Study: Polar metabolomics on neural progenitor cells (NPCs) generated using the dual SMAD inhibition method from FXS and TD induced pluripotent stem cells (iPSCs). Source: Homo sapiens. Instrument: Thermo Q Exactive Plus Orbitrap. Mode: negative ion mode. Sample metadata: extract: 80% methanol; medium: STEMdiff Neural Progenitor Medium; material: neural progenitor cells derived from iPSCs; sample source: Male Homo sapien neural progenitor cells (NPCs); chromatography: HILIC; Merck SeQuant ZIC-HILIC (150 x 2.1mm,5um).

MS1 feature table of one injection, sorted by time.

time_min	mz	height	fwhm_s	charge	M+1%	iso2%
9.22	165.039	6.0e5	26	-	-	-
9.22	401.057	4.2e5	9	1	14	-
9.22	372.971	3.2e5	9	1	14	-
9.22	205.159	2.8e5	48	-	-	-
9.22	390.982	2.5e5	9	1	21	-
9.22	294.994	2.0e5	18	-	-	-
9.22	383.047	2.0e5	10	-	-	-
9.25	99.007	7.5e5	18	-	-	-
9.25	74.992	2.5e5	34	-	-	-
9.25	203.067	2.4e5	14	-	-	-
9.27	85.028	5.6e5	9	-	-	-
9.27	323.078	4.3e5	9	1	7	-
9.27	71.012	3.1e5	18	-	-	-
9.27	171.040	1.7e5	11	-	-	-
9.29	303.013	1.3e6	6	1	4	-
9.29	111.007	1.1e6	16	-	-	-
9.29	217.989	4.6e5	9	-	-	-
9.29	233.078	2.8e5	10	-	-	-
9.29	464.097	2.0e5	5	-	-	-
9.29	466.015	2.0e5	4	-	-	-
9.29	94.037	2.0e5	38	-	-	-
9.29	260.089	1.6e5	14	-	-	-
9.29	168.041	1.6e5	13	-	-	-
9.29	295.967	1.6e5	7	-	-	-
9.30	444.032	7.6e5	5	-	-	-
9.30	340.998	7.5e5	6	-	-	-
9.30	229.083	4.9e5	13	1	7	-
9.30	347.040	1.9e5	11	1	10	-
9.30	585.039	1.7e5	5	1	27	-
9.32	161.993	2.3e5	9	-	-	-
9.32	464.006	2.0e5	5	-	-	-
9.32	187.098	1.7e5	30	-	-	-
9.32	422.051	1.5e5	6	-	-	-
9.32	275.125	1.4e5	9	-	-	-
9.32	109.003	1.4e5	7	-	-	-
9.32	391.033	6.4e5	7	1	16	-
9.32	390.037	1.6e5	7	-	-	-
9.34	167.996	8.0e5	10	-	-	-
9.34	297.956	5.0e5	4	-	-	-
9.34	409.043	3.8e5	13	-	-	-
9.34	400.990	3.8e5	6	-	-	-
9.34	420.964	1.9e5	4	-	-	-
9.34	661.047	1.4e5	6	-	-	-
9.34	421.039	1.4e5	4	-	-	-
9.34	520.027	1.4e5	6	-	-	-
9.34	259.971	4.7e5	9	-	-	-
9.34	467.091	2.6e5	10	1	17	-
9.34	379.008	1.9e5	6	-	-	-
9.34	407.027	1.7e5	6	-	-	-
9.36	261.029	4.2e5	8	-	-	-
9.36	288.997	3.0e5	7	-	-	-
9.36	170.996	2.3e5	8	-	-	-
9.36	377.922	1.9e5	10	-	-	-
9.36	618.004	1.8e5	6	-	-	-
9.37	357.948	3.1e5	8	-	-	-
9.37	307.007	2.8e5	6	-	-	-
9.37	476.985	1.8e5	8	-	-	-
9.39	229.012	9.6e5	11	1	4	-
9.39	237.089	4.1e5	4	-	-	-
9.39	149.035	3.7e5	13	-	-	-
9.39	143.035	3.3e5	9	-	-	-
9.39	269.116	3.0e5	4	-	-	-
9.39	149.054	2.9e5	17	-	-	-
9.39	187.073	2.9e5	7	-	-	-
9.39	267.100	2.8e5	7	-	-	-
9.39	141.008	2.6e5	10	-	-	-
9.39	108.044	2.5e5	14	-	-	-
9.39	172.070	2.5e5	10	-	-	-
9.39	182.046	2.5e5	18	-	-	-
9.39	197.082	2.4e5	4	-	-	-
9.39	172.051	2.3e5	16	-	-	-
9.39	108.032	2.3e5	6	-	-	-
9.39	218.068	2.3e5	13	-	-	-
9.39	239.068	1.8e5	5	-	-	-
9.39	226.084	1.8e5	5	-	-	-
9.39	489.994	1.7e5	11	1	14	-
9.39	119.043	1.7e5	17	-	-	-
9.39	242.068	1.7e5	9	-	-	-
9.39	93.044	1.5e5	13	-	-	-
9.39	84.027	1.4e5	10	-	-	-
9.39	236.094	1.4e5	4	-	-	-
9.39	256.095	1.4e5	6	-	-	-
9.39	574.962	2.9e5	10	-	-	-
9.41	155.035	3.6e5	21	-	-	-
9.41	326.989	2.3e5	10	-	-	-
9.42	500.931	4.5e5	10	1	9	-
9.43	90.008	1.3e6	21	-	-	-
9.43	335.966	6.2e5	11	-	-	-
9.43	672.939	3.2e5	8	-	-	-
9.43	118.003	3.0e5	8	-	-	-
9.43	176.858	2.3e5	11	-	-	-
9.43	194.056	1.8e5	13	-	-	-
9.46	531.920	5.8e5	8	-	-	-
9.46	137.046	3.8e5	10	-	-	-
9.46	84.019	3.8e5	16	-	-	-
9.46	100.003	3.4e5	6	-	-	-
9.46	402.995	2.5e5	10	-	-	-
9.46	137.054	2.2e5	6	-	-	-
9.46	359.911	1.6e5	10	-	-	-
9.46	79.300	1.5e5	7	-	-	-
